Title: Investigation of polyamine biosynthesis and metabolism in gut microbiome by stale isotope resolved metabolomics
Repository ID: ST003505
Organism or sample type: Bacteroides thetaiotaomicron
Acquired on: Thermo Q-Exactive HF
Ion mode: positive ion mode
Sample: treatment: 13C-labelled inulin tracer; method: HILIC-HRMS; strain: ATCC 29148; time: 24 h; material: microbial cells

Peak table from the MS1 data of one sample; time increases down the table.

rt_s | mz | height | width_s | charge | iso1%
182 | 251.150 | 3.3e6 | 17 | 1 | 14
182 | 246.206 | 3.0e6 | 30 | 1 | 16
182 | 358.368 | 2.3e6 | 54 | - | -
182 | 158.063 | 6.5e5 | 19 | - | -
182 | 228.134 | 6.0e5 | 18 | - | -
182 | 216.196 | 4.9e5 | 49 | - | -
182 | 221.671 | 4.6e5 | 33 | - | -
182 | 245.095 | 4.4e5 | 17 | - | -
182 | 186.076 | 4.1e5 | 17 | - | -
182 | 132.108 | 3.7e5 | 7 | - | -
182 | 176.038 | 3.3e5 | 14 | - | -
182 | 268.127 | 3.3e5 | 12 | - | -
182 | 211.108 | 1.3e6 | 18 | - | -
182 | 318.300 | 1.3e6 | 44 | - | -
182 | 72.081 | 5.5e5 | 18 | - | -
182 | 181.097 | 4.6e5 | 24 | - | -
182 | 225.098 | 2.8e5 | 19 | - | -
182 | 282.119 | 2.7e5 | 17 | - | -
183 | 124.039 | 1.1e6 | 17 | - | -
183 | 280.092 | 2.9e5 | 17 | - | -
184 | 359.371 | 6.3e5 | 54 | - | -
184 | 156.085 | 6.3e5 | 18 | - | -
184 | 396.394 | 4.9e5 | 60 | - | -
184 | 143.082 | 4.6e5 | 30 | - | -
184 | 262.237 | 2.7e5 | 20 | - | -
185 | 236.122 | 1.7e6 | 25 | - | -
185 | 198.128 | 1.3e6 | 14 | - | -
185 | 249.225 | 1.2e6 | 34 | - | -
185 | 106.087 | 4.5e5 | 17 | - | -
186 | 114.066 | 1.8e6 | 28 | - | -
186 | 286.201 | 3.4e5 | 33 | - | -
186 | 125.071 | 2.9e5 | 31 | - | -
187 | 536.576 | 3.6e5 | 18 | - | -
187 | 304.869 | 3.1e5 | 4 | - | -
188 | 110.060 | 4.8e5 | 27 | - | -
188 | 116.071 | 8.1e5 | 23 | - | -
193 | 304.872 | 2.5e5 | 7 | - | -
194 | 298.114 | 5.5e5 | 14 | - | -
194 | 337.329 | 3.3e5 | 66 | - | -
196 | 123.055 | 1.7e6 | 27 | 1 | 8
196 | 126.055 | 2.9e5 | 34 | - | -
197 | 336.326 | 1.3e6 | 68 | - | -
197 | 130.050 | 9.2e5 | 6 | - | -
197 | 366.373 | 5.7e5 | 65 | - | -
197 | 455.420 | 4.4e5 | 27 | 1 | 35
200 | 114.055 | 4.2e5 | 33 | - | -
202 | 676.679 | 7.5e5 | 52 | - | -
203 | 103.131 | 7.1e5 | 13 | - | -
203 | 273.253 | 4.5e5 | 24 | 1 | 24
203 | 389.111 | 2.8e5 | 44 | - | -
204 | 304.873 | 2.6e5 | 8 | - | -
204 | 381.384 | 5.4e5 | 19 | - | -
205 | 324.217 | 5.6e5 | 21 | 1 | 23
205 | 362.758 | 3.9e5 | 32 | - | -
205 | 334.310 | 3.5e5 | 61 | - | -
205 | 403.232 | 3.5e5 | 70 | - | -
207 | 86.097 | 9.8e5 | 3 | - | -
207 | 436.342 | 3.3e5 | 34 | 1 | 30
208 | 128.954 | 5.5e5 | 16 | - | -
208 | 184.170 | 4.9e5 | 37 | - | -
209 | 118.086 | 3.2e6 | 3 | - | -
212 | 104.071 | 1.1e6 | 3 | - | -
212 | 86.097 | 1.1e6 | 6 | - | -
212 | 62.982 | 2.6e5 | 19 | - | -
214 | 118.086 | 3.3e6 | 4 | - | -
214 | 103.131 | 4.9e5 | 26 | - | -
214 | 416.228 | 2.9e5 | 26 | - | -
214 | 304.175 | 2.5e5 | 47 | - | -
215 | 611.184 | 3.5e5 | 40 | - | -
216 | 89.080 | 5.7e5 | 29 | - | -
216 | 361.327 | 4.1e5 | 33 | - | -
217 | 360.323 | 1.6e6 | 30 | - | -
218 | 104.071 | 1.0e6 | 11 | - | -
219 | 101.079 | 8.0e5 | 55 | - | -
219 | 250.178 | 2.7e5 | 26 | - | -
220 | 208.191 | 5.6e5 | 26 | - | -
220 | 60.045 | 5.5e5 | 10 | - | -
222 | 89.060 | 4.7e5 | 43 | - | -
223 | 98.060 | 2.6e5 | 34 | - | -
224 | 118.086 | 3.1e6 | 11 | - | -
224 | 391.284 | 7.3e5 | 57 | - | -
224 | 89.079 | 6.3e5 | 25 | - | -
224 | 113.108 | 5.9e5 | 48 | - | -
225 | 111.092 | 8.1e5 | 35 | - | -
225 | 314.232 | 3.6e5 | 31 | 1 | 29
226 | 171.149 | 7.1e5 | 56 | - | -
227 | 122.097 | 3.1e5 | 24 | - | -
227 | 245.186 | 1.2e6 | 24 | - | -
228 | 275.277 | 1.4e6 | 26 | - | -
228 | 437.410 | 9.1e5 | 34 | - | -
228 | 290.269 | 4.0e5 | 20 | 1 | 21
229 | 114.092 | 2.6e6 | 7 | - | -
229 | 164.136 | 1.1e6 | 43 | - | -
229 | 107.071 | 1.0e6 | 42 | - | -
231 | 293.190 | 2.8e5 | 14 | - | -
232 | 144.982 | 3.1e5 | 2 | - | -
232 | 316.223 | 2.6e5 | 19 | - | -
232 | 539.163 | 2.7e5 | 34 | - | -
233 | 180.159 | 2.5e6 | 42 | - | -
233 | 425.410 | 8.1e5 | 32 | 1 | 29
